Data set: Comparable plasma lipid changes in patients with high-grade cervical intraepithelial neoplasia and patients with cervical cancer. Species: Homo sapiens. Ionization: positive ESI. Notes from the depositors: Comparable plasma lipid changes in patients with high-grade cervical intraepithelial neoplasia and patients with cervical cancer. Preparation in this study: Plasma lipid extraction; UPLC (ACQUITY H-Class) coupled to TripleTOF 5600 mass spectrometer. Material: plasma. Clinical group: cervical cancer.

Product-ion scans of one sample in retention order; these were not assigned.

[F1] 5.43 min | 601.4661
89.0600   6
539.1880   11
601.4622   100
601.4691   77

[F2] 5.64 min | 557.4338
111.1259   5
451.9638   5
456.1668   5
460.2921   5
548.8850   9
557.4318   81
557.4418   100

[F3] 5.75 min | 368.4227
88.1080   3
368.4232   100

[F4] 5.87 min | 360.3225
59.0677   8
102.0920   8
107.9644   8
127.1143   8
146.1035   8
156.0690   8
163.0739   8
195.0623   8
219.1154   8
343.1027   23
360.3193   46
360.3220   100
360.3246   84
360.3273   92

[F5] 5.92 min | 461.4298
429.0786   16
445.1206   50
445.1265   28
452.8385   11
452.8445   16
452.8505   22
461.4267   100
461.4358   61

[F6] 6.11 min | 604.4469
88.1094   5
88.1173   11
604.4439   100
604.4543   45

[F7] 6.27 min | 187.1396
88.0180   39
88.0233   80
104.9932   39
127.9535   39
145.0943   80
169.9653   100

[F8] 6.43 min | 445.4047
59.0610   25
59.0665   33
185.1145   33
186.1155   16
315.2517   16
333.0825   16
341.0171   25
428.3701   50
428.3759   100
428.3817   100
428.3964   41

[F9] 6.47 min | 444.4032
59.0621   8
185.1146   31
297.2437   17
315.2467   14
427.3530   17
427.3618   59
427.3705   60
427.3764   100
427.3881   57
427.4085   14
444.3990   34

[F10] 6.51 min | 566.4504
104.1075   5
104.1205   5
182.1966   5
223.1450   5
302.9172   5
420.2882   5
444.9267   5
458.9412   5
495.0570   5
503.3371   5
504.8661   5
506.3021   5
566.4480   100
566.4547   67

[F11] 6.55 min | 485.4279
59.0610   20
59.0719   5
485.4248   100
485.4311   74

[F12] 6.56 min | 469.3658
59.0622   4
89.0536   4
172.1124   4
311.1240   4
368.1878   4
381.9812   4
384.8862   4
393.2607   4
409.2021   4
410.1572   4
411.1679   4
420.4390   4
469.3606   100
469.3698   65

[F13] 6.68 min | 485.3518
58.8886   16
59.0601   84
59.0666   100
485.3504   84
485.3566   67

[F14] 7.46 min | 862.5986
804.5257   38
804.5417   51
804.5538   34
804.5618   47
804.5738   26
804.5818   21
862.5884   65
862.5967   100
862.6092   100

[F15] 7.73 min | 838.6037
780.5324   54
780.5482   54
780.5561   48
780.5640   36
780.5718   18
780.5837   15
838.5969   100
838.6050   52

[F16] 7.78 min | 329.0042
98.9812   18
174.9882   36
174.9919   27
176.9881   14
176.9937   14
250.9983   18
251.0051   18
252.9900   36
252.9990   41
329.0031   77
329.0082   100

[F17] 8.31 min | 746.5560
362.2367   11
385.2714   11
746.5452   88
746.5529   100
746.5607   100

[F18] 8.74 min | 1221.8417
806.5870   21
807.5423   35
807.5543   70
807.5624   56
807.5744   42
807.5825   49
807.5945   35
828.5392   21
828.5555   28
829.5481   35
830.5494   42
1221.8325   100
1221.8474   86
1221.8573   49

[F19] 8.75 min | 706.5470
184.0769   10
582.2858   5
645.8856   5
689.5485   5
704.3190   5
706.5405   100

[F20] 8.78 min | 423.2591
59.0646   5
367.1913   21
367.1967   21
367.2049   16
368.1883   21
368.2100   16
423.2602   100

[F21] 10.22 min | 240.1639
84.0839   24
127.0873   76
127.0905   76
155.1227   49
180.9688   49
198.0773   49
198.0952   24
222.1353   24
222.1648   24
223.1051   24
223.1578   24
240.1652   100

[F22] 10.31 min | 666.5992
153.1631   7
610.3907   30
666.5997   100

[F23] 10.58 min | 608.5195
311.2555   27
337.2701   27
573.4694   20
573.4795   40
573.4863   46
573.4930   53
573.5065   33
591.5178   13
608.5139   100
608.5208   100

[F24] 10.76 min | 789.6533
731.5869   91
731.5983   100
731.6136   100
731.6213   91
731.6404   41
789.6517   92
789.6637   75

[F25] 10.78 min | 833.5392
760.5710   27
760.5828   33
833.5404   100

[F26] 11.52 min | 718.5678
184.0724   24
546.3382   24
577.4929   24
577.5234   76
577.5438   100
594.6149   24

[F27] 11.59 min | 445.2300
59.0636   37
341.0074   12
341.0179   19
429.0759   19
429.0876   19
445.2252   88
445.2311   100

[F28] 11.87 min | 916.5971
814.5992   12
916.5891   91
916.5976   74
916.6061   100

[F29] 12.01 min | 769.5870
132.1444   7
704.2671   7
707.7772   7
710.5126   7
725.9385   7
738.7241   7
738.8547   7
769.5765   100
769.5883   78

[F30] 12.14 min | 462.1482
341.0113   12
341.0217   16
429.0771   20
429.0859   24
429.0947   28
429.1006   20
445.1042   40
445.1101   100
445.1221   88
445.1459   8
462.1447   68
462.1508   68

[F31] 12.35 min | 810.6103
752.5399   14
778.5707   7
810.6060   100
810.6140   100

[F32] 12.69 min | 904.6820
59.0613   5
786.1551   5
807.6486   5
904.6708   100
904.6836   74

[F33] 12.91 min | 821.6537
763.5795   46
763.5873   72
763.5951   93
763.6029   77
763.6342   26
810.5855   16
812.6061   16
812.6786   16
821.6489   95
821.6570   100

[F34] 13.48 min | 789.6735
184.0744   4
789.6691   43
789.6771   100

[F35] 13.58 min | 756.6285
576.5599   22
594.5809   14
615.5579   14
738.6098   29
738.6213   43
738.6290   36
738.6367   43
756.6352   100

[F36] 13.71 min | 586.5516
313.2561   13
313.2686   30
313.2736   30
313.2861   26
551.4833   100
551.4933   96
551.4999   83
551.5066   78
551.5132   70
551.5198   52
569.4280   13
569.5190   17
586.5472   82
586.5541   60

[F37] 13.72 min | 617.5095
132.1396   3
617.5057   61
617.5162   100

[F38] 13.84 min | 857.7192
799.6365   41
799.6486   93
799.6605   61
799.6685   81
799.6845   51
857.7200   100
857.7283   48

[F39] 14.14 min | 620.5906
584.5694   8
602.5441   13
602.5580   22
602.5718   69
602.5858   69
602.5927   52
620.5869   57
620.5939   100

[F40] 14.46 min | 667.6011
632.5557   27
667.6002   91
667.6074   100

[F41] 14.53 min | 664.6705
620.9183   13
646.6229   20
664.6716   100
664.6788   87

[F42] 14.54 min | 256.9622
81.0413   5
173.1222   10
240.1454   16
256.9583   42
256.9628   100

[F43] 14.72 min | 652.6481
634.5787   12
634.6107   19
634.6321   31
634.6463   25
652.6401   100
652.6473   95

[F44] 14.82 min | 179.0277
72.0498   9
120.9730   18
120.9777   18
120.9855   18
137.9996   36
162.0004   18
179.0240   32
179.0277   45
179.0315   100

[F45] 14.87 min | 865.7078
805.5950   11
865.6982   90
865.7108   100

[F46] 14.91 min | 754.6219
672.6067   16
672.6177   26
672.6324   26
754.6190   100

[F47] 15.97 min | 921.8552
921.6721   23
921.6978   15
921.7193   13
921.7708   16
921.7836   8
921.7922   8
921.8008   16
921.8351   60
921.8480   100
921.8566   71
921.8651   90
921.8737   74
921.9037   29
921.9166   9

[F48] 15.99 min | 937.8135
937.5716   10
937.6841   20
937.7057   35
937.7490   15
937.7620   20
937.7750   20
937.7922   100
937.8096   45
937.8312   75
937.8572   20
937.8745   25
937.8918   30
937.9048   15
937.9221   15

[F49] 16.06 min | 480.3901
88.1109   20
88.1162   30
89.1137   20
395.2682   10
463.3786   10
480.3874   45
480.3936   100

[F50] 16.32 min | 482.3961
301.1464   11
465.3736   16
465.3797   16
482.3907   72
482.4000   100

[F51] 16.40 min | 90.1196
58.0644   5
58.0708   9
72.0438   5
72.0822   5
72.0870   5
73.0475   5
73.0547   5
73.0608   5
73.0946   5
90.1182   100

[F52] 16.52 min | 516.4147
330.2213   37
458.2932   33
458.3023   72
458.3113   46
516.4136   100

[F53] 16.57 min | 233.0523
132.0092   10
156.0052   10
173.0252   30
173.0327   100
173.0364   50
174.9971   10
175.0009   15
216.1365   5
233.0495   75

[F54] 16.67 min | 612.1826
355.0607   10
612.1772   91
612.1842   95
612.1912   100

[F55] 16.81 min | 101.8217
58.0684   21
60.0466   98
60.0839   100
74.0942   18
74.0966   42
74.1040   20

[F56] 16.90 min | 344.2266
177.1175   14
242.0846   9
327.0070   24
327.0760   29
327.0836   34
327.0887   19
327.1858   29
327.1960   72
327.2012   52
327.2088   43
344.2261   100

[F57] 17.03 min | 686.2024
355.0818   11
686.1974   100
686.2085   77

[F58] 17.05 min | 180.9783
122.9686   31
122.9733   37
122.9811   31
139.9916   31
139.9966   100
163.9953   31
163.9989   26
180.9801   47

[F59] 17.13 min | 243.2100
113.0599   18
124.9663   14
141.9928   32
141.9979   36
142.0013   23
167.9630   18
183.0211   100
183.0249   50
183.0307   18
183.9742   14
184.9875   18
184.9913   41
187.1460   14

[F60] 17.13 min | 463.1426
179.0235   23
179.0310   31
405.2434   23
430.0905   31
446.1065   77
446.1184   69
446.1244   62
463.1416   100
463.1477   77
